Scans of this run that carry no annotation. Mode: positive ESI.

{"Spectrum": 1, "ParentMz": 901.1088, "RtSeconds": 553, "peaks": [[283.266, 2.8], [311.295, 2.8], [833.602, 2.0], [897.619, 2.2], [899.605, 3.5], [901.098, 100.0]]}

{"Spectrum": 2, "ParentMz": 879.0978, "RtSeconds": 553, "peaks": [[283.263, 34.4], [877.567, 100.0]]}

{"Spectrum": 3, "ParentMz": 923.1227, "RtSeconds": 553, "peaks": [[311.294, 4.3], [921.583, 4.9], [923.111, 100.0]]}

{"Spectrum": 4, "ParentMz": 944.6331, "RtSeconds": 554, "peaks": [[941.953, 4.6], [942.656, 4.3], [944.622, 100.0]]}

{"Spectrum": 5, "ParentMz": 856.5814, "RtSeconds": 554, "peaks": [[283.262, 2.8], [630.377, 2.9], [742.516, 4.1], [743.512, 3.4], [853.557, 5.6], [853.885, 3.1], [854.631, 25.3], [856.571, 100.0]]}

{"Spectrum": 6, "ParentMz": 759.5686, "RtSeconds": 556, "peaks": [[423.188, 2.7], [517.304, 2.3], [535.315, 11.7], [536.320, 3.5], [647.438, 21.5], [648.445, 7.5], [757.388, 2.7], [759.562, 100.0]]}

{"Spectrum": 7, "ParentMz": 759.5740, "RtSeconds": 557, "peaks": [[405.197, 1.0], [423.205, 3.6], [517.319, 2.1], [535.332, 10.3], [536.331, 3.6], [537.344, 1.2], [647.459, 19.2], [648.462, 8.2], [649.471, 3.0], [757.426, 1.5], [759.585, 100.0]]}

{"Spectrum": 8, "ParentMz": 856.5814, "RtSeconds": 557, "peaks": [[283.269, 19.8], [311.303, 23.5], [742.546, 32.6], [853.587, 71.8], [853.920, 21.0], [854.654, 100.0]]}

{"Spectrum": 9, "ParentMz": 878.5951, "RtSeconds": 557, "peaks": [[877.590, 4.9], [877.935, 2.8], [878.101, 4.0], [878.610, 100.0]]}

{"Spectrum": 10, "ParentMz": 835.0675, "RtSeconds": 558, "peaks": [[832.884, 54.7], [833.210, 100.0]]}

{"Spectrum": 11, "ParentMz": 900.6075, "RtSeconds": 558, "peaks": [[897.632, 100.0], [898.680, 71.3]]}

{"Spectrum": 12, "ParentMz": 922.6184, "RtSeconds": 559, "peaks": [[835.082, 100.0]]}

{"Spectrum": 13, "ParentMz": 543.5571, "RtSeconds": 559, "peaks": [[264.279, 4.4], [266.290, 3.3], [276.273, 18.6], [277.283, 5.5], [278.291, 100.0], [279.294, 18.2], [540.544, 3.1], [541.374, 5.7], [541.558, 4.0]]}

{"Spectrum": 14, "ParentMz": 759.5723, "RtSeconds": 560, "peaks": [[423.204, 3.7], [535.328, 12.2], [536.332, 5.9], [647.457, 22.6], [648.458, 9.6], [649.459, 2.3], [757.424, 2.4], [759.583, 100.0]]}

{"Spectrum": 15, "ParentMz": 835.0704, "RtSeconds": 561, "peaks": [[311.294, 3.5], [832.882, 3.3], [833.216, 4.9], [835.080, 100.0]]}

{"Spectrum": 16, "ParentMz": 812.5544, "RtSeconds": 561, "peaks": [[283.263, 48.6], [808.868, 51.5], [809.196, 100.0], [809.553, 89.0], [809.879, 47.6], [810.551, 57.2]]}

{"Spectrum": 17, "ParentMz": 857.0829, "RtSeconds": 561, "peaks": [[853.585, 100.0], [854.646, 51.0]]}

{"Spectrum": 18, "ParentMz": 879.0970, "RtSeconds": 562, "peaks": [[877.241, 5.0], [877.586, 10.2], [879.108, 100.0]]}

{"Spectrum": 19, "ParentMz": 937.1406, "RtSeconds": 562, "peaks": [[311.299, 6.7], [833.606, 7.7], [937.152, 100.0]]}

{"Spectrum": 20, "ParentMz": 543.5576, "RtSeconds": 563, "peaks": [[264.270, 3.8], [276.274, 35.2], [277.283, 6.7], [278.292, 100.0], [279.293, 17.6], [280.298, 4.9], [541.368, 6.5], [541.542, 6.0], [543.561, 4.0]]}

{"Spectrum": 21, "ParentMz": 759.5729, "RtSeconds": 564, "peaks": [[405.192, 1.3], [423.204, 4.4], [517.325, 1.0], [518.311, 1.0], [535.329, 9.4], [536.331, 2.8], [647.457, 14.4], [648.460, 7.0], [649.470, 1.3], [757.426, 1.3], [759.582, 100.0]]}

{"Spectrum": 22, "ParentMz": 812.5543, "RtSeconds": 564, "peaks": [[809.547, 8.6], [809.868, 3.6], [810.572, 4.9], [812.563, 100.0]]}

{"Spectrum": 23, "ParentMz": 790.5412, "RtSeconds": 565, "peaks": [[311.303, 2.9], [788.845, 6.0], [790.552, 100.0]]}

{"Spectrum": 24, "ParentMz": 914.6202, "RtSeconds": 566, "peaks": [[911.620, 4.5], [912.618, 5.0], [914.631, 100.0]]}

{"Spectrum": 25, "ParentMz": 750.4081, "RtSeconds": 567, "peaks": [[653.323, 2.5], [654.325, 1.2], [655.318, 1.2], [693.356, 10.3], [694.355, 5.2], [695.354, 4.6], [696.364, 1.5], [709.388, 100.0], [710.391, 43.5], [711.387, 49.3], [712.389, 13.9], [713.388, 1.6], [747.034, 1.2], [747.523, 4.0], [748.528, 2.6]]}

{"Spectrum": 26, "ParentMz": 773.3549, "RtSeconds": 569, "peaks": [[289.104, 8.2], [345.163, 7.1], [360.950, 20.3], [401.221, 5.1], [417.013, 39.8], [418.014, 10.4], [473.071, 31.8], [474.078, 7.6], [529.134, 9.2], [768.525, 6.3], [769.026, 12.9], [769.527, 38.8], [770.031, 19.6], [770.510, 8.9], [773.353, 100.0]]}

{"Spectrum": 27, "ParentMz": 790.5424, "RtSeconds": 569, "peaks": [[788.841, 13.0], [790.542, 100.0]]}

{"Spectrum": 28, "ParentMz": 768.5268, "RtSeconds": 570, "peaks": [[764.834, 9.4], [765.162, 4.7], [765.514, 7.3], [766.513, 3.9], [768.527, 100.0]]}

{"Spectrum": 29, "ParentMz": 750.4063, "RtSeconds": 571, "peaks": [[631.421, 1.6], [653.311, 2.7], [654.314, 1.4], [655.310, 2.1], [693.343, 10.5], [694.346, 3.9], [695.343, 4.5], [696.342, 1.4], [709.376, 100.0], [710.379, 46.8], [711.374, 50.4], [712.376, 11.7], [713.371, 1.5], [725.808, 1.1], [746.510, 3.5], [747.016, 7.6], [747.515, 13.2], [748.014, 2.6], [748.516, 2.8]]}

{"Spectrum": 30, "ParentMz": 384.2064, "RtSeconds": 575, "peaks": [[384.208, 100.0]]}

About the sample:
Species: Pseudomonas fluorescens
Mass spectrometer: micrOTOF-Q II
Method: micrOTOF-Q II
Material: bacterial culture extract
Dataset: 370 UK Pseudomonas
